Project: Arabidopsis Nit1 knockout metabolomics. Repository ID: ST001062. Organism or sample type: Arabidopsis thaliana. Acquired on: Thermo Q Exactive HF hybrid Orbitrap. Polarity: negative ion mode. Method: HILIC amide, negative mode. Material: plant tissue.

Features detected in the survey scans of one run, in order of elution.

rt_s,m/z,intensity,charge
545,293.099,3.2e5,-
545,272.992,3.1e5,-
545,131.613,3.1e5,-
545,187.941,3.0e5,-
545,132.447,2.7e5,-
545,261.073,2.7e5,-
545,117.015,2.6e5,-
545,217.083,2.5e5,-
545,72.992,2.5e5,-
545,114.019,2.1e6,1
545,71.012,1.2e6,-
545,193.035,1.2e6,-
545,271.050,7.9e5,-
545,301.020,6.9e5,-
545,303.024,6.3e5,-
545,319.031,6.2e5,-
545,235.046,5.6e5,-
545,353.036,5.0e5,-
545,111.008,4.0e5,-
545,232.046,3.9e5,-
545,273.025,3.2e5,-
545,225.004,2.9e5,-
545,161.056,2.8e5,-
545,61.987,4.4e6,-
545,315.097,6.8e5,-
545,223.046,2.6e5,-
546,245.054,6.4e5,-
546,195.003,3.6e5,-
547,96.967,1.7e6,-
547,168.042,3.8e6,1
547,203.019,3.4e6,-
547,187.119,1.8e6,1
547,230.007,1.4e6,-
547,293.028,6.9e5,-
547,261.025,3.9e5,-
547,387.057,3.5e5,-
547,362.037,3.1e5,-
548,272.993,3.5e5,-
548,405.092,2.9e5,-
548,250.093,2.8e5,-
548,280.036,2.0e6,1
548,475.990,1.4e6,-
548,378.013,7.3e5,-
548,573.967,5.7e5,-
549,142.974,1.0e6,-
549,233.151,8.1e5,-
549,97.973,4.3e5,-
549,285.122,3.8e5,-
549,158.924,2.0e6,-
549,164.956,3.3e5,-
549,95.813,2.5e5,-
550,488.878,3.8e5,-
550,294.928,6.5e5,-
551,96.950,1.9e6,-
551,182.012,1.8e6,-
551,390.901,1.5e6,-
551,96.965,1.4e6,-
551,216.928,4.8e5,-
551,78.955,3.0e5,-
551,176.926,3.4e6,-
551,172.061,2.4e6,1
551,96.985,1.8e6,-
551,194.994,1.1e6,-
551,176.977,6.6e5,-
551,414.846,4.1e5,-
551,512.823,3.2e5,-
551,73.231,2.7e5,-
552,96.972,1.4e6,-
552,96.959,1.2e6,-
552,513.123,1.2e6,-
552,461.152,5.7e5,-
552,140.011,5.2e5,-
552,96.975,3.2e5,-
552,96.974,4.6e5,-
553,96.959,1.0e6,-
553,473.151,4.6e5,-
553,330.879,2.6e5,-
554,91.002,2.0e6,-
555,128.034,2.3e6,-
555,314.906,1.2e6,-
555,412.883,1.0e6,-
555,301.020,7.2e5,-
555,308.099,6.1e5,-
555,261.073,2.8e5,-
556,194.898,4.4e5,-
557,134.017,3.2e5,-
557,276.988,2.0e6,1
557,293.045,1.6e6,1
557,300.049,1.2e6,1
557,263.041,1.0e6,-
557,398.026,1.0e6,1
557,101.023,7.5e5,-
557,219.062,3.0e5,-
557,406.076,2.6e5,-
558,203.067,4.5e5,1
558,252.039,4.3e5,-
558,275.089,4.1e5,-
558,455.991,2.7e5,-
559,161.045,2.8e5,-
559,273.025,3.1e5,-
559,263.018,3.0e5,-
560,154.974,1.7e6,-
560,159.964,9.9e5,-
560,319.031,4.5e5,-
561,537.063,9.4e5,-
561,235.046,3.9e5,-
562,341.109,3.5e6,1
562,231.932,6.6e5,-
562,305.045,1.6e6,1
562,209.030,3.2e5,-
563,101.023,7.0e5,-
563,543.170,3.5e5,-
563,474.147,3.0e5,-
563,254.015,2.5e5,-
563,404.105,3.9e6,1
563,507.157,3.1e5,-
564,271.082,1.6e6,1
564,156.077,1.3e6,1
564,393.222,7.5e5,-
565,149.045,3.6e6,1
565,174.101,2.0e6,-
565,521.328,1.9e6,1
565,236.100,1.8e6,1
565,179.055,1.7e6,1
565,209.066,1.2e6,-
565,584.324,1.1e6,1
565,163.060,9.8e5,-
565,135.048,9.3e5,1
565,567.334,9.1e5,1
565,619.306,8.8e5,1
565,154.998,8.2e5,-
565,445.193,7.7e5,1
565,410.212,6.5e5,-
565,253.057,5.9e5,-
565,695.441,4.6e5,1
565,105.018,4.4e5,-
565,241.092,3.8e5,-
565,87.007,3.3e5,-
565,145.061,2.9e5,-
565,174.040,2.5e5,-
565,607.247,2.8e5,-
566,146.965,8.9e5,-
566,299.096,3.0e5,-
566,147.029,1.4e6,-
566,241.012,1.2e6,1
566,89.023,4.3e5,-
566,254.015,4.0e5,-
566,71.012,3.1e5,-
567,115.003,2.1e6,1
567,566.158,2.1e6,1
567,549.168,2.5e6,1
567,91.002,1.9e6,-
567,101.023,6.7e5,-
567,503.162,2.7e5,-
568,601.140,1.1e6,1
568,184.985,1.1e6,1
568,273.038,7.6e5,1
568,191.056,2.5e5,-
569,145.097,1.4e6,1
569,78.958,7.3e5,-
569,274.105,2.9e5,-
570,321.047,2.8e5,-
570,135.029,2.5e6,1
570,194.946,1.2e6,-
570,101.023,7.6e5,-
570,176.935,6.9e5,-
570,207.014,5.8e5,-
570,192.023,4.4e5,1
570,362.051,2.9e5,-
570,334.126,2.8e5,-
570,314.906,2.5e5,-
571,159.964,6.6e5,-
571,112.984,5.1e5,-
571,133.018,2.5e5,-
571,181.946,4.9e5,-
571,247.057,2.6e5,-
571,229.012,2.5e5,-
573,131.082,3.4e6,1
573,146.965,2.1e6,-
573,217.991,3.0e5,-
573,258.039,3.6e6,1
573,175.024,4.9e5,-
573,294.083,4.6e5,1
573,271.105,2.5e5,-
573,357.000,9.3e5,1
573,519.053,2.8e5,-
574,259.023,4.3e6,1
575,151.006,9.3e5,1
576,289.033,1.5e6,-
576,422.088,8.6e5,1
576,387.011,2.6e5,-
576,459.136,2.6e5,-
579,146.965,1.2e6,-
579,439.087,4.7e5,1
579,404.105,1.8e6,1
579,387.115,1.2e6,1
579,341.109,3.9e5,1
580,305.045,1.4e6,-
580,115.003,1.2e6,-
580,342.088,4.6e5,1
580,223.046,4.3e5,1
581,147.029,8.3e5,-
581,662.103,5.9e5,1
581,540.054,3.4e5,-
581,135.029,1.7e6,-
581,221.030,1.5e6,1
581,129.018,4.8e5,-
581,325.078,3.6e5,1
582,453.067,2.6e5,-
582,96.968,2.8e6,-
582,319.031,3.9e5,-
582,357.000,1.3e6,1
582,322.018,8.1e5,1
582,78.958,4.1e5,-
582,301.020,3.6e5,1
582,455.082,2.5e5,1
582,425.071,2.5e5,1
583,615.119,8.4e5,1
583,399.046,4.0e5,1
583,541.035,2.6e5,1
584,355.088,1.5e6,1
584,500.102,2.5e5,1
585,593.090,1.8e6,1
585,667.127,1.7e6,1
585,83.265,2.7e5,-
585,469.033,2.6e5,1
586,447.004,1.9e6,1
586,334.975,8.6e5,1
586,372.967,5.7e5,-
586,308.996,3.4e5,-
586,320.959,2.8e5,-
586,113.935,2.8e5,-
588,146.965,1.4e6,-
588,269.055,1.4e6,1
588,132.029,1.1e6,-
588,89.023,3.0e5,-
589,115.003,1.1e6,-
589,305.045,1.0e6,1
589,135.029,1.0e6,1
589,261.073,3.2e5,-
589,203.019,2.9e5,-
589,606.076,9.2e5,1
589,112.984,5.5e5,-
590,146.965,1.8e6,-
590,181.947,3.4e5,-
590,260.125,3.0e5,1
591,209.030,1.4e6,-
591,289.116,6.2e5,1
591,302.136,2.8e5,1
591,181.937,3.4e5,-
592,97.222,2.9e5,-
592,314.877,6.3e5,-
592,95.803,3.3e5,-
592,259.840,3.0e5,-
593,195.926,3.7e6,-
593,176.916,3.3e6,-
593,97.958,2.6e6,-
593,79.956,5.6e5,-
593,198.918,5.5e5,-
593,198.927,3.5e5,-
593,98.136,3.5e5,-
593,178.912,3.4e5,-
595,216.909,4.4e6,-
595,101.023,8.2e5,-
595,336.859,6.5e5,-
595,232.883,5.5e5,-
595,218.905,3.9e5,-
595,194.980,3.0e5,-
597,115.003,6.7e5,-
597,147.029,5.8e5,1
597,184.985,4.1e5,-
597,89.023,2.8e5,-
597,112.936,2.7e5,-
597,181.937,2.6e5,-
597,191.019,1.6e6,1
597,195.050,1.1e6,1
597,318.998,8.9e5,-
597,149.045,6.0e5,-
597,282.953,5.7e5,-
597,209.030,5.1e5,1
597,306.998,4.9e5,-
597,221.030,4.3e5,-
597,135.029,3.8e5,-
597,304.982,3.2e5,-
597,293.019,3.0e5,-
597,231.932,2.5e5,-
598,565.049,3.9e6,1
598,305.045,3.3e5,-
598,275.041,3.3e5,-
599,259.023,4.9e5,-
599,418.043,5.9e5,1
599,100.932,2.9e5,-
600,306.939,4.0e6,1
600,289.949,3.7e6,1
600,175.968,3.1e6,1
600,272.959,2.6e6,1
600,302.136,2.3e6,1
600,114.988,2.1e6,1
600,130.983,1.2e6,1
600,386.940,3.4e5,-
600,148.968,2.9e5,1
600,165.939,2.7e5,1
600,115.988,2.5e5,1
600,324.105,3.4e5,1
600,284.125,2.9e5,1
602,182.929,6.6e5,1
602,101.023,7.3e5,-
603,240.902,4.3e5,-
603,425.081,3.3e5,1
603,213.883,2.6e5,-
604,241.899,8.5e5,-
604,243.899,7.3e5,-
604,187.860,5.4e5,-
604,189.857,3.4e5,-
604,245.895,3.3e5,-
604,214.880,1.1e6,-
604,216.876,2.9e5,-
604,132.029,2.9e5,-
605,112.985,3.8e5,-
605,96.959,1.3e6,-
605,96.968,1.1e6,-
605,254.015,5.4e5,1
606,133.013,4.3e6,1
606,165.040,3.1e6,1
606,195.050,1.4e6,1
606,611.146,1.3e6,1
606,191.019,1.2e6,1
606,132.029,4.8e5,-
606,275.041,4.6e5,1
606,209.030,4.2e5,1
606,147.029,4.1e5,1
606,115.003,3.2e5,-
606,305.045,2.6e5,1
607,175.024,3.2e5,1
609,112.984,4.9e5,-
610,132.029,3.8e5,-
610,115.003,2.9e5,-
612,133.013,4.2e6,-
612,115.003,3.1e5,-
615,128.034,1.8e6,-
616,96.968,1.0e6,-
616,184.985,4.3e5,1
616,115.003,3.5e5,-
616,149.045,3.4e5,1
616,217.991,2.5e5,-
617,112.985,5.2e5,-
617,96.959,4.6e5,-
619,128.034,1.8e6,-
624,208.936,9.1e5,-
624,96.968,7.8e5,-
624,321.904,4.1e5,1
624,338.895,2.8e5,-
624,304.914,5.2e5,1
625,96.968,7.7e5,-
625,146.961,2.5e5,-
629,191.946,9.3e5,-
629,101.023,7.4e5,-
629,187.860,2.7e6,1
629,170.832,4.3e5,1
629,213.883,4.2e5,-
629,141.867,3.2e5,-
629,160.841,3.1e5,-
629,162.838,3.1e5,-
629,168.835,3.0e5,-
629,191.855,2.9e5,1
629,215.880,2.4e5,-
631,133.013,4.8e5,-
634,96.968,7.2e5,-
641,197.852,1.5e6,1
641,195.855,1.1e6,-
641,168.886,1.0e6,-
641,240.902,8.3e5,-
641,245.895,5.5e5,-
641,201.847,3.0e5,-
641,132.867,2.5e5,-
643,96.968,7.1e5,-
649,112.985,4.9e5,-
650,128.034,1.7e6,-
650,101.023,7.5e5,-
652,112.985,5.0e5,-
656,101.023,5.0e5,-
659,191.019,1.9e6,1
659,133.013,1.1e6,1
659,224.909,5.3e5,-
659,132.867,3.1e5,-
659,96.968,6.6e5,-
660,128.034,1.6e6,-
660,112.985,5.3e5,-
660,146.938,3.5e5,1
663,224.871,4.3e5,-
666,112.984,5.5e5,-
667,112.984,5.2e5,-
668,96.968,6.6e5,-
668,222.874,4.9e5,-
673,96.968,6.2e5,-
675,112.985,5.1e5,1
678,112.984,5.4e5,-
678,133.013,6.2e5,-
678,146.938,4.0e5,-
681,96.968,6.0e5,-
